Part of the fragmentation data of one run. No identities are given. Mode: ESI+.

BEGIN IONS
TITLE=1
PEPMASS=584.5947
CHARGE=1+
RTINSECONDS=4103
245.282 352
257.274 163
386.158 213
415.293 200
432.526 226
438.366 163
443.685 213
471.382 194
486.370 654
487.194 193
511.522 228
512.369 204
514.580 264
528.243 237
540.019 409
543.720 386
566.522 751
567.690 999
END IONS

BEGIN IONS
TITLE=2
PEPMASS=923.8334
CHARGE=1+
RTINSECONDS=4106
501.211 167
518.457 178
572.477 234
627.498 239
633.678 156
641.499 383
649.441 191
654.631 163
693.756 158
743.776 244
835.734 999
849.821 264
864.734 404
878.755 164
892.834 316
905.140 372
905.960 923
906.697 505
END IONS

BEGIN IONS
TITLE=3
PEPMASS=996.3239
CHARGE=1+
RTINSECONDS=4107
149.044 767
151.041 73
167.055 200
221.084 882
222.084 203
223.080 175
225.042 999
226.042 205
227.039 144
239.094 451
240.094 112
281.050 280
282.051 90
283.048 97
285.009 90
299.061 371
300.062 95
301.058 106
END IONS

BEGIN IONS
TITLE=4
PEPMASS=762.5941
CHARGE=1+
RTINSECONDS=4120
183.980 999
184.989 84
186.054 24
378.305 16
496.448 10
524.472 13
577.600 43
621.551 44
632.682 14
633.700 12
663.517 12
719.352 34
743.802 34
744.703 37
745.578 19
END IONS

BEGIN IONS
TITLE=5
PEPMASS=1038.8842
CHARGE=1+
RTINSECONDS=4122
479.515 85
610.615 68
625.580 87
651.597 100
653.591 95
821.865 68
833.545 102
975.946 99
978.870 144
979.793 82
985.887 127
993.327 108
995.278 71
1003.157 67
1003.874 115
1020.906 999
1021.570 68
1022.465 80
END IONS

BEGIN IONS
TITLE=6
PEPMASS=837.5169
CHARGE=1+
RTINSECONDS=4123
277.245 15
339.934 111
340.923 23
445.445 114
446.474 448
463.430 291
464.459 999
651.637 19
653.580 230
697.577 17
740.828 17
761.534 90
773.631 19
779.635 19
791.576 211
795.586 23
820.190 24
821.375 206
END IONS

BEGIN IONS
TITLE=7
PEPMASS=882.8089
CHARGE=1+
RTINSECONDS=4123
110.945 166
111.974 163
184.072 415
207.997 225
235.090 147
278.941 594
304.151 165
336.129 159
443.510 188
506.483 166
507.506 218
581.555 208
600.520 176
757.492 171
795.488 999
849.217 213
END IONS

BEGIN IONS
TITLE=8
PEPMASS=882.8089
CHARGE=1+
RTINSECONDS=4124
489.179 243
490.415 187
538.459 126
573.868 198
603.312 180
615.335 185
623.406 195
649.469 86
654.564 386
751.002 169
784.407 337
794.141 378
796.634 117
824.081 192
837.848 275
855.311 113
864.936 999
866.273 469
END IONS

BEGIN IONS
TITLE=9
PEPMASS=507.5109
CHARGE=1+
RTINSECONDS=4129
139.077 20
163.065 20
181.157 23
213.073 26
223.256 23
224.955 33
253.026 35
277.318 25
279.276 24
285.298 36
321.318 29
415.398 54
417.360 56
433.472 184
435.415 179
453.471 999
454.120 32
507.509 641
END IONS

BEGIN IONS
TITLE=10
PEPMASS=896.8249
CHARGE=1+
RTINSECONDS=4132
364.435 21
386.789 20
405.171 21
419.263 30
569.464 56
624.133 22
711.639 29
809.693 32
837.592 28
838.616 35
840.282 32
852.973 22
855.176 26
864.823 29
878.029 60
878.799 99
879.927 91
896.815 999
END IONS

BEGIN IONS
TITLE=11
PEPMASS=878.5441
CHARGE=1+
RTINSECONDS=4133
255.762 91
338.215 157
425.355 81
508.543 74
539.628 129
594.363 83
595.501 101
603.559 130
604.681 999
605.655 76
613.511 85
626.390 147
713.760 80
780.306 90
791.666 184
806.651 130
819.804 90
859.804 202
END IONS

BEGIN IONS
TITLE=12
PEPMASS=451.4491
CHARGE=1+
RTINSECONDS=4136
125.136 29
137.148 17
157.170 17
191.165 15
205.202 15
227.150 17
237.263 33
243.264 16
311.347 15
359.440 61
361.372 45
377.364 145
392.301 18
397.372 999
398.295 44
416.497 16
419.370 16
433.352 50
END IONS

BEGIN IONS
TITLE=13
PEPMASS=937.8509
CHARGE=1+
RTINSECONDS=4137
291.223 774
563.375 283
625.154 299
629.657 987
655.445 532
685.336 675
744.561 268
809.228 389
837.599 264
839.805 442
840.825 342
878.410 698
881.003 380
901.865 370
909.145 598
918.939 831
919.845 999
920.931 860
END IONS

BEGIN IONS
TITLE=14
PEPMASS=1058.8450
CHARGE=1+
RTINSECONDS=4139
264.207 119
265.283 114
435.120 71
436.107 90
612.750 82
613.665 221
614.697 110
615.676 124
631.556 57
651.714 63
729.459 445
730.457 999
802.431 126
804.556 57
806.627 76
820.645 82
973.415 64
1040.830 135
END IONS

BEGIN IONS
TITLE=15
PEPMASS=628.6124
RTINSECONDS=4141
170.059 83
206.022 75
207.203 45
208.007 67
264.248 45
341.256 200
342.300 222
423.489 61
453.505 92
480.521 68
481.550 103
488.720 46
544.634 110
545.505 435
546.475 346
610.570 100
611.558 999
612.546 834
END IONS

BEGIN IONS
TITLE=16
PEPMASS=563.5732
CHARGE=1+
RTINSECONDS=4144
163.088 11
167.109 11
181.180 12
223.164 15
237.170 11
265.221 12
279.190 11
293.255 12
307.357 15
321.288 13
349.371 13
363.320 13
391.431 12
471.526 50
489.529 238
491.525 28
509.541 999
510.733 11
END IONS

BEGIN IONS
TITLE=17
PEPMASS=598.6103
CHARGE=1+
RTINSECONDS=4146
136.069 70
173.016 77
187.995 90
312.235 150
319.243 133
358.978 139
441.407 153
457.155 227
470.547 208
501.199 144
527.255 364
539.478 100
543.513 570
554.428 284
577.018 119
580.525 999
581.392 297
END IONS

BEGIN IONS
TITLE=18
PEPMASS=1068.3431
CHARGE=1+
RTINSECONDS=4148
221.095 382
222.144 146
249.081 126
265.114 88
281.040 331
295.085 622
296.108 546
369.072 999
370.154 488
666.302 99
701.733 108
988.289 122
1011.262 126
1012.728 91
1033.943 130
1051.333 447
1052.295 286
1053.115 97
END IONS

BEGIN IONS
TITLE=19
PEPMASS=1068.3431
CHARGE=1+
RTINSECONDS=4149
221.088 296
264.965 89
281.038 314
295.073 516
369.095 999
371.234 71
672.698 53
994.088 123
1006.205 72
1007.736 146
1008.341 59
1009.729 165
1011.559 66
1013.026 126
1022.125 54
1031.978 66
1050.080 777
1051.201 107
END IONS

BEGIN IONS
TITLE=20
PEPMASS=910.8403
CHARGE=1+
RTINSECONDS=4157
283.158 17
431.452 22
465.390 19
627.444 17
649.727 30
650.666 17
656.474 64
775.835 25
848.813 21
850.836 36
851.751 62
853.010 52
865.288 21
882.878 20
888.665 38
892.182 27
893.074 88
910.839 999
END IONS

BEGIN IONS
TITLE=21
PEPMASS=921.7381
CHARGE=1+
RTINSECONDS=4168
293.306 25
311.282 46
451.487 35
466.486 43
480.514 33
507.582 39
521.582 42
575.497 518
576.528 999
599.501 25
600.737 56
602.470 29
621.502 67
622.438 113
626.742 26
649.577 24
650.555 98
904.844 446
END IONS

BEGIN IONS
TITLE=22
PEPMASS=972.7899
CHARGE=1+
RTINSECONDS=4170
339.298 126
340.288 131
625.546 454
626.578 773
627.571 944
649.657 154
650.630 428
651.615 526
673.688 139
953.895 133
954.836 192
955.867 999
END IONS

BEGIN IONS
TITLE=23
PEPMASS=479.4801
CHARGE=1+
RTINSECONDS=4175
123.116 11
191.165 17
195.146 11
223.213 19
251.217 14
255.300 12
279.312 14
285.335 17
293.335 11
307.342 12
321.299 18
335.382 12
387.420 46
389.469 29
405.497 182
407.464 57
425.446 999
426.441 107
END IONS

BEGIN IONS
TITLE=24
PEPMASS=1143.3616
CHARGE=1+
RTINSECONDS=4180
249.008 138
281.021 345
282.116 187
295.128 805
296.076 345
297.067 155
369.177 999
370.068 639
371.153 366
819.819 172
961.011 211
963.404 156
985.208 116
1002.779 103
1044.931 111
1089.140 102
1126.131 288
1127.350 434
END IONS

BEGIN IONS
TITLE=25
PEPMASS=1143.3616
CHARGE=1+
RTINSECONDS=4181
281.070 674
282.081 388
295.031 822
296.078 315
369.109 999
370.161 583
557.502 145
647.517 129
666.341 124
939.603 131
1011.096 173
1083.508 179
1084.864 139
1091.282 225
1101.193 119
1104.678 123
1126.041 309
1127.183 233
END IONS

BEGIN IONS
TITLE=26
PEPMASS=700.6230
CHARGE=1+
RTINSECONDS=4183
91.984 354
95.085 999
97.073 394
97.101 914
98.004 411
99.997 371
109.101 592
138.926 414
200.958 551
283.041 416
337.261 509
383.448 419
394.953 492
588.858 516
641.535 371
END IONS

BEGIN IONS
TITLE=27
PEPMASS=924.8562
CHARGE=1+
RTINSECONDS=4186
313.241 11
351.179 30
597.607 144
598.550 59
599.555 48
600.586 12
621.526 999
622.561 404
623.583 16
643.622 11
644.609 13
645.590 89
646.528 34
669.508 389
670.592 173
671.532 11
906.943 11
908.076 17
END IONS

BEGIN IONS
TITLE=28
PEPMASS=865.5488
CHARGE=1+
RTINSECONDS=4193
277.297 26
333.413 18
340.028 195
361.434 15
375.380 14
391.483 14
473.488 719
474.185 29
489.888 15
491.513 999
780.909 19
827.860 22
829.774 14
830.969 15
836.108 14
846.877 17
847.793 81
848.627 182
END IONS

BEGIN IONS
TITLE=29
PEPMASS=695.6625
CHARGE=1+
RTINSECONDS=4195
283.304 112
311.308 127
437.449 105
452.385 89
458.372 82
597.648 66
619.775 105
635.525 118
639.450 251
647.467 101
650.577 235
659.576 70
660.689 86
676.644 107
677.664 999
678.641 446
679.528 259
686.476 73
END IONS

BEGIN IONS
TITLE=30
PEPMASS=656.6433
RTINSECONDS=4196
241.180 432
242.168 543
243.234 127
255.140 181
256.231 126
269.276 138
270.256 211
371.313 105
410.353 108
411.379 96
439.445 275
451.421 170
452.510 745
453.447 999
467.493 205
596.917 99
638.573 299
639.563 471
END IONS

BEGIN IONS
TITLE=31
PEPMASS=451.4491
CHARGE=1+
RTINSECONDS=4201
111.133 15
135.163 12
139.097 16
167.189 16
177.123 15
199.221 12
227.200 14
237.149 14
247.231 12
283.291 17
293.274 13
359.358 39
360.842 13
377.328 126
379.354 45
397.413 999
433.355 13
451.451 362
END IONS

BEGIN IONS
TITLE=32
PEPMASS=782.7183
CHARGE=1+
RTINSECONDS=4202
95.085 50
109.101 38
123.117 15
124.999 57
146.981 232
184.073 999
252.268 28
264.268 114
282.278 10
467.255 11
577.514 42
599.504 31
END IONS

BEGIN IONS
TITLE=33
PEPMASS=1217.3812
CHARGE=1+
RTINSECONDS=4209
281.050 793
282.103 419
295.087 988
296.137 347
297.085 276
369.180 999
370.109 629
371.119 445
580.541 205
651.562 244
878.824 213
916.003 209
1109.321 180
1152.390 274
1158.857 190
1160.911 175
1200.110 652
1201.182 886
END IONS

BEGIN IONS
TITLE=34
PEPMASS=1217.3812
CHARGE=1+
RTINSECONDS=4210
265.060 110
281.033 513
282.110 84
295.130 637
296.130 346
369.155 999
370.132 410
443.418 115
567.362 53
590.632 80
627.615 98
740.209 81
924.934 51
1132.751 73
1158.038 82
1158.908 67
1199.284 236
1200.021 82
END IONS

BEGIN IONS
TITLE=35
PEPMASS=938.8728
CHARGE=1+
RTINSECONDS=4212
95.091 243
123.117 207
143.104 248
185.155 243
199.171 351
227.201 287
330.916 251
335.368 211
410.216 287
432.126 261
437.247 226
438.969 239
479.477 548
507.510 999
620.215 222
648.578 257
734.063 237
755.069 235
END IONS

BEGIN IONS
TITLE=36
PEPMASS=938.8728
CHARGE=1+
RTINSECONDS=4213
462.423 264
545.428 241
577.444 371
628.605 331
630.575 314
631.643 656
654.696 425
655.595 318
684.654 316
815.541 240
850.126 307
866.078 409
879.273 353
880.056 662
883.571 482
907.989 491
920.019 466
921.062 999
END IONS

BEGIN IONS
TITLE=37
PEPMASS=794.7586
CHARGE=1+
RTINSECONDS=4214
264.269 520
266.197 34
282.313 41
353.411 47
521.539 108
537.570 35
549.524 54
614.675 999
617.853 45
632.680 401
633.338 48
652.472 125
653.682 339
751.444 49
776.848 379
777.804 75
778.630 60
794.764 958
END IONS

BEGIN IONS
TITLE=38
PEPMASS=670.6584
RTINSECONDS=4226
265.247 37
277.174 44
385.228 55
408.444 44
423.469 48
452.447 50
453.547 54
466.372 55
482.671 35
551.516 83
611.155 96
612.224 56
634.772 64
642.719 47
652.747 199
653.558 123
654.720 60
670.662 999
END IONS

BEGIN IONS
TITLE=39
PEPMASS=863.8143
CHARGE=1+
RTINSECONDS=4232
444.721 389
479.582 131
521.478 342
532.424 445
533.561 384
557.312 316
579.614 470
603.376 314
664.209 342
723.815 551
774.718 179
825.574 580
841.069 275
845.658 999
846.410 445
849.405 441
860.231 402
END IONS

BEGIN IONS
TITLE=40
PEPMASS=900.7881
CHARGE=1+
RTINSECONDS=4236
270.185 22
287.193 38
288.214 38
314.309 23
553.579 27
577.584 280
578.590 867
579.541 810
599.430 35
600.534 135
601.558 138
625.578 39
626.592 120
627.573 159
865.840 56
883.037 127
883.794 999
884.604 23
END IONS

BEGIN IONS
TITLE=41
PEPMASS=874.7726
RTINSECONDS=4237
269.222 27
270.179 28
287.279 63
288.204 63
289.274 22
313.300 22
314.365 41
551.544 300
552.569 999
553.547 819
575.555 184
577.653 24
599.564 55
600.568 190
601.527 256
603.582 95
839.910 52
857.771 922
END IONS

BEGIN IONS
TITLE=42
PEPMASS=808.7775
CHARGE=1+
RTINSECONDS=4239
230.206 48
264.273 63
406.018 39
412.151 70
526.140 59
542.815 36
552.383 53
553.552 37
554.490 50
616.629 61
625.559 88
628.781 999
630.807 52
646.781 252
749.414 44
790.982 141
791.998 36
792.819 52
END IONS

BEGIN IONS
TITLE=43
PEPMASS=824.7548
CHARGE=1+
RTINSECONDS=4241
522.479 29
523.601 103
524.482 375
525.545 315
538.603 27
539.569 39
549.520 169
550.506 653
551.479 999
552.538 552
553.599 594
564.630 23
565.650 49
577.681 47
578.614 196
579.611 248
806.811 62
807.774 222
END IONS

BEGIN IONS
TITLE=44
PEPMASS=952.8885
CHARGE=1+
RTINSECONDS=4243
327.316 23
621.514 12
625.702 20
627.596 34
629.769 19
638.739 21
647.560 21
649.521 999
650.546 27
652.567 14
669.518 623
670.571 26
671.587 15
697.450 36
893.137 19
906.869 17
934.673 113
935.897 37
END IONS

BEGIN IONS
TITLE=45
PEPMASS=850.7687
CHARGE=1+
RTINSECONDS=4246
423.462 34
549.581 256
550.502 559
551.538 774
552.584 377
553.576 363
564.658 42
575.540 203
576.517 702
577.556 999
578.585 743
579.542 644
580.271 35
604.598 37
605.584 86
815.801 43
832.965 54
833.822 440
END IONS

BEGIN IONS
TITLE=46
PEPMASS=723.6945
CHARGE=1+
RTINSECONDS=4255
361.349 205
364.322 999
452.400 95
489.040 88
583.645 63
599.522 300
600.576 236
623.830 56
625.600 447
626.618 230
650.643 66
664.487 127
679.589 214
681.502 417
694.454 72
705.878 258
706.652 896
707.550 279
END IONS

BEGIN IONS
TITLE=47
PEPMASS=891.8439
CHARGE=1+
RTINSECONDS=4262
587.506 595
599.685 152
621.617 999
624.033 160
635.381 548
636.567 185
639.264 189
649.677 410
695.918 91
795.828 128
806.769 113
813.637 119
832.304 280
836.032 220
855.936 203
861.487 165
864.162 215
873.925 241
END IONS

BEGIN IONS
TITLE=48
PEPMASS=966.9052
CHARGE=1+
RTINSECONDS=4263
521.583 238
535.621 150
657.644 153
684.513 450
686.379 413
709.460 414
710.539 664
711.494 205
749.682 276
763.947 158
879.392 492
892.798 146
906.739 272
910.772 331
948.123 459
949.048 999
950.070 390
959.809 142
END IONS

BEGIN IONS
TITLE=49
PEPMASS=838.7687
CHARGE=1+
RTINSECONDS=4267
536.590 143
537.541 240
538.497 966
539.561 835
551.572 316
552.455 453
553.545 497
564.762 693
565.630 812
566.590 548
567.663 421
577.601 252
578.607 310
579.628 376
593.685 195
595.636 153
653.578 245
821.876 999
END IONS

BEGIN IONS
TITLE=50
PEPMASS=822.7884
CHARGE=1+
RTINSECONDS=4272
105.041 449
109.100 512
138.068 434
161.004 485
168.808 465
184.072 971
247.253 469
273.824 436
468.006 404
502.808 413
526.031 561
549.486 999
551.501 937
601.352 382
659.957 443
662.605 435
751.948 403
772.311 486
END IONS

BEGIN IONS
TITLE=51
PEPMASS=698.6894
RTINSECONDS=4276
283.302 203
284.271 451
285.330 272
311.243 334
312.240 442
313.247 294
424.431 814
425.497 626
438.532 225
451.454 204
452.527 983
601.590 595
625.618 195
641.458 212
680.770 712
681.584 890
682.729 999
689.727 194
END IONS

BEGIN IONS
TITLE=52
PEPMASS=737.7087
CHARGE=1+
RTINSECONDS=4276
104.108 26
106.857 29
165.887 26
184.073 999
185.076 307
186.077 327
351.351 26
505.168 25
521.677 30
529.906 27
593.735 32
607.605 25
END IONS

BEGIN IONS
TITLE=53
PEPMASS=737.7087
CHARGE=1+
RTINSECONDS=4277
250.230 138
268.260 194
388.319 161
499.419 136
536.214 141
558.523 181
597.547 213
600.839 196
607.546 158
626.620 236
677.429 250
678.665 242
680.558 222
702.433 203
710.868 182
711.942 156
720.433 999
721.549 484
END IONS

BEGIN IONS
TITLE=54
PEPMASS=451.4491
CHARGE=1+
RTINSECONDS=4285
125.083 26
129.032 14
139.058 23
171.095 14
185.094 21
241.132 19
257.241 20
279.245 31
313.280 16
321.237 14
339.360 19
359.329 44
361.384 113
379.385 196
397.379 999
433.268 27
434.291 27
451.445 500
END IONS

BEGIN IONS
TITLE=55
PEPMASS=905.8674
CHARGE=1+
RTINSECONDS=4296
423.449 81
537.560 65
577.707 56
579.660 134
599.552 100
601.547 721
602.634 264
603.575 178
604.578 380
605.618 655
606.577 380
621.518 986
622.624 307
623.635 131
624.664 55
649.673 999
650.617 311
888.875 411
END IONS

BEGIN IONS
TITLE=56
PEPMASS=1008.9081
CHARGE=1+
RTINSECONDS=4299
479.531 999
507.594 661
539.562 648
567.585 825
595.552 537
623.534 312
735.747 391
749.733 288
763.783 383
777.775 492
847.868 551
861.928 626
875.929 359
926.892 524
989.983 352
991.130 918
992.075 570
992.901 517
END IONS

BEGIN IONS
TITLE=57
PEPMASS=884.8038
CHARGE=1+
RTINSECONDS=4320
150.817 5
184.071 6
405.335 5
406.334 6
578.520 6
620.634 21
628.523 9
797.500 9
884.811 999
END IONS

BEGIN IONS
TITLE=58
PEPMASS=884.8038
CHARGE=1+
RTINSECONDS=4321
573.632 265
578.736 312
599.604 480
600.585 421
601.565 517
602.600 626
627.602 489
628.611 999
866.032 253
866.988 258
END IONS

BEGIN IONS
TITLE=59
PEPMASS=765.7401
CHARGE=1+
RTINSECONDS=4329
349.304 18
351.010 21
437.927 56
445.449 24
563.349 43
571.533 38
577.216 39
582.612 53
583.309 37
593.367 31
603.650 59
624.492 32
635.418 42
659.545 27
667.458 46
722.368 36
746.940 57
765.738 999
END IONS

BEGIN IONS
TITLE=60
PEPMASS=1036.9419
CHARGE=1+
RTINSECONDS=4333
423.473 339
451.487 634
479.580 999
507.479 602
567.552 480
595.473 848
623.547 478
651.634 444
679.701 407
707.696 296
763.679 284
777.804 403
791.762 429
805.805 306
833.812 323
889.926 341
1018.103 378
1019.195 864
END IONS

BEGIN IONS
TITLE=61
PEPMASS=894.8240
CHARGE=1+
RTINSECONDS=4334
389.232 102
423.430 156
425.439 100
438.431 172
451.473 157
465.421 102
495.535 101
534.212 100
607.617 129
615.773 108
637.532 148
677.962 163
691.846 94
835.778 111
836.623 136
859.530 142
877.722 999
878.444 96
END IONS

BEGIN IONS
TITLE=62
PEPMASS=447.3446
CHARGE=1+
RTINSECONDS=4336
85.025 103
99.110 69
141.042 718
149.005 40
166.975 19
207.020 11
221.254 10
289.036 999
293.224 17
303.224 19
305.216 17
307.185 281
335.226 22
359.203 45
387.398 17
411.370 19
419.451 12
429.436 20
END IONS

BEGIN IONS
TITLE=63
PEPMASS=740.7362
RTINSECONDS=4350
297.245 335
298.251 449
325.282 415
326.316 496
353.377 239
354.357 455
424.429 473
425.412 365
451.495 284
452.486 680
453.457 646
479.503 381
480.550 712
481.482 999
508.603 244
509.589 300
599.648 583
723.587 375
END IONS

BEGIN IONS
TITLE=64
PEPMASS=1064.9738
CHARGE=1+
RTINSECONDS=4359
430.309 75
735.982 62
749.649 115
794.631 160
808.896 93
825.728 91
835.145 67
902.747 66
911.908 83
927.233 76
960.580 86
1005.219 199
1019.104 179
1025.369 165
1027.240 118
1035.093 195
1047.130 999
1047.911 77
END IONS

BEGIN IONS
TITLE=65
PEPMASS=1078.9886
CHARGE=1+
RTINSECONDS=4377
296.992 47
313.351 44
327.175 45
551.460 37
741.042 64
777.777 47
796.921 113
808.953 99
815.095 50
954.888 44
959.416 41
1003.900 57
1021.136 75
1033.160 39
1035.149 41
1042.805 131
1060.980 999
1061.974 108
END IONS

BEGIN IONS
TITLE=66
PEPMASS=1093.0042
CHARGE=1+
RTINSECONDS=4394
474.494 195
486.674 100
554.509 158
627.621 137
897.123 92
967.345 103
1003.954 182
1036.984 218
1046.279 180
1048.087 83
1051.943 124
1057.036 97
1062.961 145
1066.630 181
1071.372 86
1074.338 123
1075.112 999
1076.438 179
END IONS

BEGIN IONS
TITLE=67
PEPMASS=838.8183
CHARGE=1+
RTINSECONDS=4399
92.121 58
104.067 76
121.049 48
184.073 999
193.798 57
268.010 59
368.800 57
378.929 57
621.003 50
END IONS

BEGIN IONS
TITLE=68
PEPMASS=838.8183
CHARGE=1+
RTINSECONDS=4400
184.053 999
227.109 237
441.282 242
537.661 245
565.633 326
579.611 408
652.432 311
653.635 991
658.812 321
753.618 380
761.735 748
778.997 238
779.754 626
780.505 215
808.840 303
812.885 307
820.288 405
822.009 693
END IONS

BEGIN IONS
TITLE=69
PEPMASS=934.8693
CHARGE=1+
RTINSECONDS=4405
535.620 120
549.629 194
551.478 75
577.626 265
579.654 137
605.635 418
607.583 272
633.609 812
635.607 999
649.590 87
661.646 816
663.081 73
663.723 730
675.682 111
677.666 78
689.750 186
918.004 296
934.876 214
END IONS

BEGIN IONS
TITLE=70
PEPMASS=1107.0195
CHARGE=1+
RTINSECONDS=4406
665.807 155
679.974 151
699.407 133
721.564 202
751.493 215
861.768 130
956.661 142
993.042 179
1019.343 162
1032.736 211
1046.994 178
1051.199 336
1062.274 666
1063.333 418
1071.078 253
1077.127 191
1081.582 133
1089.153 999
END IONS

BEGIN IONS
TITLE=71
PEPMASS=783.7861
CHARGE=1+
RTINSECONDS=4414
114.012 28
125.000 66
146.981 83
184.073 999
185.076 155
264.269 59
265.273 53
306.968 28
499.051 30
601.633 35
679.987 30
683.688 29
END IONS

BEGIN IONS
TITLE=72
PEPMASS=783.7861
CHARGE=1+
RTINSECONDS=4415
183.964 453
184.932 144
363.442 35
423.247 37
482.235 48
494.973 61
538.636 34
545.566 46
600.594 132
603.022 69
603.714 119
621.588 91
665.845 36
723.592 113
724.576 999
725.536 83
765.710 212
766.815 173
END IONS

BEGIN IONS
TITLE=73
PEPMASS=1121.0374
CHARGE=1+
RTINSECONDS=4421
451.402 89
489.025 164
494.291 134
528.542 96
608.957 73
727.183 185
749.594 65
862.388 395
876.511 196
1000.052 98
1022.896 124
1061.145 64
1065.100 193
1085.222 109
1101.956 99
1103.059 999
1104.321 63
1107.366 230
END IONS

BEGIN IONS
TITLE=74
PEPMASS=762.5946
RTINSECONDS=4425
184.020 999
184.939 97
185.934 34
282.058 13
378.327 23
385.293 13
478.451 13
524.495 24
577.611 45
621.573 37
727.720 20
729.764 11
744.121 28
744.886 70
745.828 158
END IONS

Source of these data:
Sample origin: Mus musculus
MS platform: LTQ Orbitrap Velos
Extract: MPLEx chloroform/methanol, lipid phase
Material: brain cortex
Strain: C57BL/6J
Method: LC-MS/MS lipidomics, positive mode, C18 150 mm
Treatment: West Nile virus E218A mutant
Time: 4 days
Study: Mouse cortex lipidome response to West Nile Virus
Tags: omics, lipidomics, WNV
